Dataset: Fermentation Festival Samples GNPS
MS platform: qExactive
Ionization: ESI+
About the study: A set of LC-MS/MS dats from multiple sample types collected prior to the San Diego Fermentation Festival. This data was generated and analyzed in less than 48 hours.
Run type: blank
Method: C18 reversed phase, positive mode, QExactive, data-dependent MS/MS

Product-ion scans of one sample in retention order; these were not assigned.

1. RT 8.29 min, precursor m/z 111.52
mass | rel. int.
100.9571 | 999
102.9564 | 475
104.9522 | 435
107.0131 | 347

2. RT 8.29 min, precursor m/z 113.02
mass | rel. int.
113.0597 | 183
113.0712 | 999
113.0904 | 145
113.0967 | 137
113.1073 | 277

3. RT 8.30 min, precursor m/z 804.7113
mass | rel. int.
197.0116 | 183
198.9911 | 100
213.0063 | 305
214.9857 | 351
229.0012 | 999
232.9962 | 164
247.0119 | 207
281.1046 | 90
435.2776 | 131
769.6729 | 923

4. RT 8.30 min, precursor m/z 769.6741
mass | rel. int.
197.0115 | 158
198.9906 | 110
213.0064 | 279
214.9856 | 364
229.0013 | 999
230.9807 | 82
232.9962 | 167
247.0118 | 237
248.9911 | 66
769.6733 | 125

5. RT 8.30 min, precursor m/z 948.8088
mass | rel. int.
213.0070 | 317
214.9860 | 346
229.0013 | 999
247.0115 | 272
254.9633 | 180
281.1056 | 192
325.0779 | 276
435.2774 | 196
601.4858 | 792
769.6732 | 871

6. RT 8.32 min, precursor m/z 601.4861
mass | rel. int.
197.0117 | 220
198.9921 | 100
213.0065 | 336
214.9855 | 405
229.0012 | 999
232.9968 | 165
247.0117 | 281
267.0895 | 145
281.1074 | 110
283.0837 | 150

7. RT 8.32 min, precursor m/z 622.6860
mass | rel. int.
240.2683 | 45
254.2838 | 864
268.2983 | 108
282.3150 | 999
296.3324 | 79
464.5169 | 56
492.5492 | 885
493.1741 | 51
494.5657 | 199
510.5627 | 268

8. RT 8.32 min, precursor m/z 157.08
mass | rel. int.
115.9643 | 999
133.9746 | 187
157.0837 | 992

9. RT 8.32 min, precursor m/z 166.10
mass | rel. int.
115.9643 | 59
124.0870 | 999
125.0710 | 110
138.0805 | 61
166.0973 | 497

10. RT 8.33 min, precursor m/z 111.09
mass | rel. int.
102.9568 | 12
106.0153 | 13
111.0919 | 999

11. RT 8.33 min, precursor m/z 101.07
mass | rel. int.
101.0349 | 205
101.0713 | 999
101.0793 | 173
101.1077 | 192

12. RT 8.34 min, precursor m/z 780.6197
mass | rel. int.
213.0075 | 115
214.9852 | 240
229.0011 | 822
267.0893 | 304
281.1055 | 318
283.0853 | 220
297.0997 | 248
325.0765 | 224
433.2993 | 414
601.4856 | 999
